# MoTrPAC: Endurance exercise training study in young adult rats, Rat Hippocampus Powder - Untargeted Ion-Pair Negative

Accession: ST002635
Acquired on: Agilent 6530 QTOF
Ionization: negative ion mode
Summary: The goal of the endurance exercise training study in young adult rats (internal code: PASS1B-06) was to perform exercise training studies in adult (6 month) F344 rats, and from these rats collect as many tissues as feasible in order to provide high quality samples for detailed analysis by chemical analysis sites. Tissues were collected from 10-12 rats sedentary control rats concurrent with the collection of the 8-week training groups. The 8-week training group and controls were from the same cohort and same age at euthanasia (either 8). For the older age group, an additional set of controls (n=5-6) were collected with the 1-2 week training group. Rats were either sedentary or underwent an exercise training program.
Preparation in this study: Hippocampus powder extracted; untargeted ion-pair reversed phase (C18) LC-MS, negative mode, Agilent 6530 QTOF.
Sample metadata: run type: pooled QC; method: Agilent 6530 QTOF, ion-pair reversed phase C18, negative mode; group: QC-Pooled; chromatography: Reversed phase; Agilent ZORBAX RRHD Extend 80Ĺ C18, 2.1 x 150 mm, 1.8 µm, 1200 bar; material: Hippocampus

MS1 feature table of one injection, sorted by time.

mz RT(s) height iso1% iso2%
1077.178 555 2.8e3 41 -
320.063 555 2.6e3 - -
676.063 555 2.3e3 - -
304.062 555 1.6e3 - -
78.960 555 1.5e3 - -
1054.170 555 1.4e3 - -
557.093 556 3.1e3 - -
768.127 556 2.5e3 - -
264.072 556 2.2e3 - -
887.100 556 2.0e3 - -
718.146 556 1.9e3 - -
443.047 556 1.8e3 - -
790.109 556 1.7e3 - -
1099.157 556 1.6e3 - -
210.029 556 1.1e3 - -
501.031 556 1.1e3 - -
1079.175 557 4.0e3 42 -
236.024 557 3.7e3 - -
868.141 557 3.5e3 - -
1035.212 557 3.3e3 52 21
415.113 557 2.8e3 - -
1101.157 557 1.4e3 56 -
1120.119 557 1.1e3 64 -
1048.127 558 2.2e3 - -
717.124 558 1.9e3 - -
322.045 558 1.7e3 - -
931.135 558 1.6e3 - -
543.108 558 1.0e3 - -
61.989 559 3.0e3 - -
711.030 559 2.3e3 - -
713.177 559 2.0e3 41 -
689.049 560 4.1e3 - -
820.047 560 2.2e3 - -
951.132 560 1.5e3 - -
133.015 561 3.8e3 - -
1175.068 561 3.4e3 37 -
1177.199 561 2.3e3 62 -
912.114 561 1.4e3 - -
1054.019 562 1.5e3 - -
787.113 563 2.0e3 - -
810.157 563 1.6e3 - -
664.971 563 1.4e3 - -
778.045 564 1.9e3 43 -
823.082 564 1.8e3 - -
953.133 564 1.7e3 - -
975.115 565 1.1e3 - -
819.073 566 3.0e3 - -
1016.099 566 1.8e3 - -
224.023 566 1.5e3 - -
665.099 566 1.2e3 - -
730.091 567 4.4e3 37 -
994.117 567 3.0e3 36 27
954.134 567 3.0e3 37 -
742.114 567 2.3e3 - -
976.116 567 1.8e3 52 -
755.109 567 1.5e3 61 -
88.041 567 1.5e3 - -
993.112 567 1.5e3 - -
913.111 567 1.1e3 - -
259.022 567 1.1e3 - -
931.160 568 2.3e3 - -
614.127 568 1.8e3 - -
752.072 568 1.2e3 - -
1015.097 568 1.2e3 - -
347.057 568 1.1e3 - -
841.053 568 1.0e3 - -
386.033 569 1.8e3 - -
209.030 569 1.3e3 - -
546.106 569 1.2e3 - -
499.129 570 2.3e3 - -
521.105 571 3.4e3 - -
615.089 571 1.7e3 - -
580.057 571 1.3e3 - -
409.025 571 1.1e3 - -
584.068 572 4.5e3 - -
130.051 572 2.4e3 - -
387.042 572 2.0e3 - -
1177.158 572 1.5e3 56 -
505.062 572 1.5e3 - -
740.117 572 1.2e3 54 -
759.113 572 1.1e3 74 -
809.094 573 4.4e3 - -
781.098 573 4.3e3 - -
1006.123 573 3.7e3 43 24
807.088 573 3.6e3 38 -
984.141 573 3.4e3 29 19
1004.118 573 2.6e3 36 -
1000.112 573 2.6e3 - -
977.144 573 2.0e3 43 -
410.048 573 1.9e3 - -
314.019 573 1.9e3 - -
388.066 573 1.9e3 - -
1028.105 573 1.7e3 - -
543.086 573 1.5e3 - -
481.053 573 1.4e3 - -
385.086 573 1.3e3 - -
903.106 573 1.2e3 - -
415.035 574 2.1e3 - -
585.083 574 2.0e3 - -
790.112 574 1.4e3 - -
999.127 574 1.3e3 - -
468.096 574 1.3e3 - -
777.137 574 1.1e3 - -
456.048 575 3.7e3 - -
629.101 575 1.6e3 - -
693.106 575 1.5e3 - -
683.080 575 1.5e3 - -
612.063 575 1.5e3 - -
708.105 575 1.3e3 51 -
415.095 575 1.3e3 - -
618.085 576 4.6e3 22 -
653.078 576 1.5e3 - -
610.057 576 1.3e3 - -
478.029 576 1.2e3 - -
632.104 576 1.0e3 - -
509.102 577 2.3e3 - -
467.091 577 1.6e3 - -
427.097 577 1.5e3 - -
639.183 577 1.2e3 - -
663.122 577 1.1e3 - -
673.054 577 1.0e3 - -
498.105 578 4.5e3 - -
643.041 578 1.9e3 36 -
600.086 578 1.6e3 - -
777.076 578 1.1e3 - -
961.082 578 1.1e3 - -
1147.149 578 1.1e3 - -
228.997 579 3.3e3 - -
1139.115 579 2.8e3 - -
510.105 579 2.1e3 - -
764.131 579 2.0e3 - -
856.071 579 1.8e3 - -
426.026 579 1.6e3 - -
755.095 579 1.6e3 - -
404.044 579 1.4e3 - -
1041.049 579 1.2e3 - -
832.033 579 1.2e3 - -
566.123 580 4.5e3 32 -
810.049 580 3.9e3 35 26
682.127 580 3.8e3 34 13
382.100 580 3.8e3 29 -
483.039 580 2.6e3 - -
1117.134 580 2.5e3 45 27
710.984 580 2.0e3 - -
792.127 580 1.6e3 - -
306.941 580 1.5e3 - -
554.078 580 1.5e3 - -
1161.091 580 1.5e3 - -
755.023 580 1.2e3 - -
1062.030 580 1.2e3 - -
728.109 580 1.0e3 - -
402.013 580 1.0e3 - -
437.018 581 4.5e3 - -
275.018 581 3.2e3 - -
689.003 581 2.8e3 - -
459.000 581 2.8e3 - -
580.046 581 2.7e3 - -
157.012 581 2.2e3 - -
834.088 581 1.8e3 - -
917.058 581 1.4e3 - -
480.982 581 1.2e3 - -
941.109 581 1.2e3 - -
902.023 582 3.1e3 - -
694.002 582 3.1e3 41 -
718.043 582 3.0e3 23 -
924.005 582 2.8e3 - -
790.077 582 2.4e3 - -
968.043 582 2.4e3 38 40
574.060 582 1.7e3 - -
138.971 582 1.7e3 - -
740.024 582 1.3e3 - -
1175.997 582 1.3e3 - -
555.075 582 1.3e3 - -
945.987 582 1.2e3 - -
687.050 583 3.7e3 29 -
1108.093 583 3.7e3 33 27
1137.027 583 2.4e3 38 -
590.092 583 2.3e3 - -
1130.072 583 2.2e3 - -
962.068 583 2.1e3 - -
463.999 583 2.0e3 - -
768.095 583 1.7e3 - -
1159.007 583 1.6e3 49 -
605.109 583 1.5e3 - -
1152.057 583 1.3e3 - -
1045.053 583 1.2e3 - -
868.000 584 3.9e3 - -
929.006 584 3.3e3 23 -
678.096 584 3.2e3 17 -
632.997 584 2.4e3 - -
1069.074 584 1.4e3 - -
604.104 584 1.4e3 - -
404.015 585 3.8e3 - -
152.003 585 3.4e3 - -
504.077 585 3.0e3 26 -
381.985 585 2.2e3 - -
694.130 585 2.2e3 40 -
599.998 585 1.6e3 - -
1104.019 585 1.5e3 - -
1107.143 585 1.2e3 - -
197.990 585 1.1e3 - -
293.961 585 2.0e3 - -
763.036 585 1.4e3 - -
561.966 585 1.3e3 - -
369.277 585 1.3e3 - -
88.989 586 2.9e3 - -
1185.092 586 2.6e3 36 -
939.066 587 2.9e3 - -
659.934 587 1.6e3 - -
1037.033 587 1.5e3 - -
119.036 587 1.2e3 - -
1057.953 588 3.9e3 - -
862.019 588 3.1e3 27 18
1177.900 588 1.9e3 - -
709.114 588 1.4e3 - -
1079.936 588 1.3e3 - -
670.047 588 1.2e3 - -
660.001 588 1.2e3 - -
757.967 588 1.1e3 - -
96.961 589 4.0e3 - -
216.909 589 1.5e3 - -
764.057 589 1.2e3 - -
1180.031 590 4.2e3 46 17
696.143 590 4.2e3 - -
762.085 590 3.6e3 26 -
784.065 590 2.9e3 - -
556.906 590 1.7e3 - -
782.014 591 3.2e3 - -
1138.928 591 3.1e3 - -
880.048 591 2.5e3 - -
1160.912 591 2.4e3 - -
918.882 591 1.7e3 - -
458.938 591 1.6e3 - -
1124.062 591 1.6e3 42 -
1026.090 591 1.3e3 - -
863.985 592 2.9e3 - -
1169.097 592 1.6e3 - -
807.148 592 1.6e3 - -
1017.962 592 1.6e3 - -
545.972 592 1.5e3 - -
804.958 592 1.3e3 - -
1122.019 592 1.2e3 - -
907.951 592 1.2e3 - -
1046.982 593 4.6e3 18 20
1062.946 593 2.6e3 - -
1024.998 593 2.1e3 - -
648.976 593 1.9e3 - -
722.949 593 1.6e3 - -
360.970 593 1.4e3 - -
1076.004 593 1.4e3 - -
973.000 593 1.3e3 - -
639.027 593 1.2e3 - -
720.011 594 4.0e3 20 -
1091.145 594 3.1e3 56 27
807.044 594 2.6e3 36 -
912.075 594 2.4e3 52 -
951.016 594 1.6e3 - -
1147.039 594 1.5e3 - -
1143.972 594 1.4e3 - -
736.006 594 1.4e3 - -
1158.923 594 1.3e3 - -
783.038 594 1.2e3 - -
1161.926 594 1.1e3 - -
794.020 595 2.3e3 - -
826.037 595 2.3e3 - -
771.033 595 2.1e3 - -
905.961 595 2.0e3 - -
867.069 595 1.8e3 - -
787.056 595 1.7e3 - -
1021.079 595 1.7e3 - -
951.138 595 1.3e3 - -
1156.002 595 1.1e3 - -
1149.979 596 4.5e3 - -
681.071 596 3.5e3 35 -
538.000 596 2.9e3 - -
706.987 596 2.9e3 - -
869.060 596 2.7e3 - -
739.006 596 1.9e3 - -
440.042 596 1.6e3 - -
803.971 596 1.5e3 - -
803.018 596 1.3e3 - -
1108.098 596 1.2e3 46 -
1158.005 597 3.5e3 46 -
525.947 597 1.3e3 - -
730.975 597 1.3e3 - -
1032.996 597 1.2e3 - -
811.042 597 1.2e3 - -
1088.004 598 3.9e3 44 -
1142.013 598 3.8e3 47 -
818.009 598 3.5e3 21 -
809.982 598 3.2e3 30 -
1109.985 598 3.1e3 - -
723.009 598 2.3e3 - -
530.007 598 1.9e3 - -
1054.976 598 1.5e3 - -
682.956 598 1.4e3 - -
980.929 598 1.3e3 - -
893.896 598 1.0e3 - -
1175.034 599 4.5e3 40 -
674.987 599 3.5e3 - -
769.990 599 3.5e3 21 -
714.985 599 2.4e3 - -
670.960 599 2.0e3 - -
890.051 599 2.0e3 - -
912.983 599 1.5e3 - -
690.987 599 1.4e3 - -
1123.997 599 1.2e3 62 -
699.024 599 1.2e3 - -
823.997 599 1.2e3 - -
673.967 599 1.2e3 - -
1131.968 599 1.0e3 - -
802.014 600 4.0e3 - -
1197.019 600 3.2e3 39 -
662.012 600 3.0e3 37 -
353.005 600 2.6e3 - -
967.082 600 1.9e3 58 -
1111.020 600 1.7e3 39 -
891.013 600 1.5e3 - -
1102.013 600 1.5e3 - -
552.998 600 1.1e3 - -
733.217 600 1.1e3 - -
656.002 601 1.4e3 - -
545.028 601 1.1e3 - -
567.012 601 1.0e3 - -
795.057 602 1.2e3 - -
754.062 602 1.1e3 48 -
989.066 603 2.0e3 39 -
683.993 603 1.3e3 - -
674.082 603 1.1e3 - -
626.089 604 2.3e3 52 -
541.057 604 2.0e3 - -
493.106 605 1.3e3 - -
532.981 605 1.2e3 - -
643.038 605 1.0e3 - -
938.194 606 3.4e3 35 -
620.113 606 1.3e3 - -
562.034 607 2.4e3 - -
612.149 607 1.6e3 - -
960.175 607 1.2e3 54 -
863.134 607 1.1e3 - -
657.057 608 1.5e3 - -
683.163 609 1.2e3 - -
888.353 609 1.1e3 - -
680.120 609 1.0e3 - -
776.101 610 2.3e3 - -
798.081 610 1.7e3 - -
803.837 610 1.1e3 - -
572.202 611 2.1e3 - -
766.106 611 1.6e3 - -
746.178 611 1.6e3 54 -
686.051 611 1.1e3 - -
829.908 611 1.1e3 - -
1018.981 612 4.6e3 25 19
1062.944 612 4.0e3 - -
338.989 612 3.2e3 - -
744.127 612 2.3e3 48 -
744.931 612 2.2e3 - -
1084.927 612 2.1e3 - -
845.985 612 1.9e3 - -
746.112 612 1.7e3 47 -
1127.997 612 1.6e3 - -
1106.908 612 1.4e3 - -
1106.011 612 1.2e3 - -
782.013 612 1.1e3 - -
889.949 612 1.1e3 - -
634.146 612 1.0e3 - -
404.131 613 4.5e3 24 -
586.095 613 1.6e3 - -
867.967 613 1.5e3 - -
912.197 613 1.4e3 - -
1080.184 614 1.4e3 - -
762.169 615 4.4e3 35 22
565.146 615 1.9e3 - -
1102.164 615 1.7e3 - -
784.154 615 1.3e3 - -
624.129 615 1.3e3 - -
720.169 615 1.1e3 66 -
124.985 615 1.0e3 - -
762.083 616 4.6e3 - -
690.162 616 4.0e3 52 -
784.065 616 3.5e3 34 -
527.971 616 1.7e3 - -
466.052 616 1.6e3 - -
802.164 616 1.6e3 - -
710.213 616 1.3e3 73 -
306.076 616 1.2e3 - -
828.031 616 1.2e3 - -
728.169 616 1.1e3 - -
661.074 617 2.5e3 - -
849.116 617 2.2e3 - -
701.156 617 2.0e3 - -
806.048 617 2.0e3 - -
711.140 617 1.9e3 - -
871.100 617 1.9e3 - -
889.145 617 1.7e3 - -
768.214 617 1.6e3 - -
893.080 617 1.3e3 - -
984.998 617 1.2e3 - -
909.377 618 2.4e3 54 -
582.119 618 2.4e3 34 -
